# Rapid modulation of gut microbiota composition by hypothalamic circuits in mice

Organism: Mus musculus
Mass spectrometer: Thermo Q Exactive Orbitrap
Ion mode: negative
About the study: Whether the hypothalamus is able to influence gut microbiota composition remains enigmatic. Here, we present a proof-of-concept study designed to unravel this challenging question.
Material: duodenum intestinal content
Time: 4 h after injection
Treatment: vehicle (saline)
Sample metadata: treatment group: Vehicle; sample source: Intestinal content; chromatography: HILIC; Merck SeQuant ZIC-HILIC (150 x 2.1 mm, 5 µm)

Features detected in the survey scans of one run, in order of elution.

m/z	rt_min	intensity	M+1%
550.170	12.53	7.0e5	27
566.158	12.53	6.1e5	23
140.987	12.53	5.0e5	-
91.027	12.53	3.2e5	-
404.179	12.53	1.4e5	-
135.972	12.53	9.1e4	-
295.228	12.53	7.7e4	-
91.017	12.53	7.4e4	-
119.056	12.53	5.6e4	-
61.020	12.53	5.4e4	-
144.925	12.53	4.8e4	-
258.916	12.53	4.5e4	-
253.057	12.53	3.0e4	-
299.259	12.53	3.0e4	-
166.016	12.53	2.8e4	-
237.084	12.59	5.8e5	-
401.292	12.59	2.4e5	-
300.049	12.59	1.6e5	-
182.998	12.59	1.2e5	-
94.012	12.59	5.5e4	-
185.058	12.59	4.0e4	-
188.934	12.59	2.1e4	-
71.014	12.64	2.1e5	-
423.275	12.64	1.3e5	-
203.068	12.64	6.1e4	-
286.060	12.64	6.0e4	-
84.010	12.64	4.3e4	-
173.083	12.64	2.6e4	-
126.032	12.69	7.7e4	-
78.958	12.69	6.5e4	-
165.057	12.69	4.3e4	-
115.016	12.69	3.4e4	-
156.006	12.69	3.2e4	-
327.095	12.69	3.1e4	-
282.036	12.75	7.4e5	-
718.220	12.75	2.3e5	-
246.110	12.75	2.2e5	-
286.106	12.75	1.1e5	-
140.013	12.75	8.2e4	-
134.001	12.75	5.0e4	-
153.032	12.75	4.2e4	-
183.005	12.75	3.6e4	-
451.269	12.75	3.5e4	-
390.871	12.75	3.2e4	-
249.942	12.80	5.8e4	-
311.223	12.80	5.0e4	-
154.063	12.80	4.5e4	-
200.094	12.80	3.7e4	-
503.160	12.85	2.7e5	-
539.137	12.85	2.5e5	-
91.029	12.85	2.2e5	-
61.020	12.85	9.9e4	-
541.136	12.85	6.8e4	-
178.978	12.85	6.3e4	-
145.015	12.85	4.0e4	-
186.935	12.85	3.8e4	-
601.139	12.91	2.9e5	-
617.157	12.91	2.2e5	-
133.021	12.91	1.2e5	-
229.938	12.91	1.1e5	-
133.010	12.91	9.9e4	-
229.005	12.91	9.8e4	-
133.020	12.91	7.6e4	-
233.930	12.91	5.8e4	-
280.236	12.91	4.8e4	-
121.006	12.91	4.2e4	-
289.068	12.91	4.1e4	-
229.156	12.91	3.0e4	-
142.976	12.96	4.6e5	-
91.028	12.96	3.9e5	-
115.005	12.96	3.9e5	-
387.115	12.96	3.2e5	-
175.073	12.96	2.9e5	-
232.932	12.96	1.8e5	27
404.105	12.96	1.4e5	-
197.056	12.96	5.0e4	-
162.984	12.96	4.7e4	-
293.212	12.96	3.3e4	-
255.233	12.96	3.3e4	-
187.073	12.96	3.2e4	-
205.084	13.02	5.6e5	10
68.996	13.02	4.0e5	-
259.022	13.02	3.6e5	-
248.922	13.02	2.5e5	-
175.026	13.02	2.4e5	-
194.947	13.02	2.2e5	-
187.943	13.02	2.1e5	-
159.966	13.02	1.7e5	-
191.021	13.02	9.9e4	-
174.948	13.02	9.6e4	-
188.983	13.02	9.5e4	-
78.959	13.02	8.9e4	-
415.270	13.02	3.6e4	-
173.094	13.02	3.5e4	-
91.098	13.02	3.1e4	-
124.009	13.02	3.0e4	-
131.092	13.02	2.9e4	-
333.142	13.02	2.8e4	-
164.958	13.07	4.6e5	-
131.047	13.07	3.1e5	-
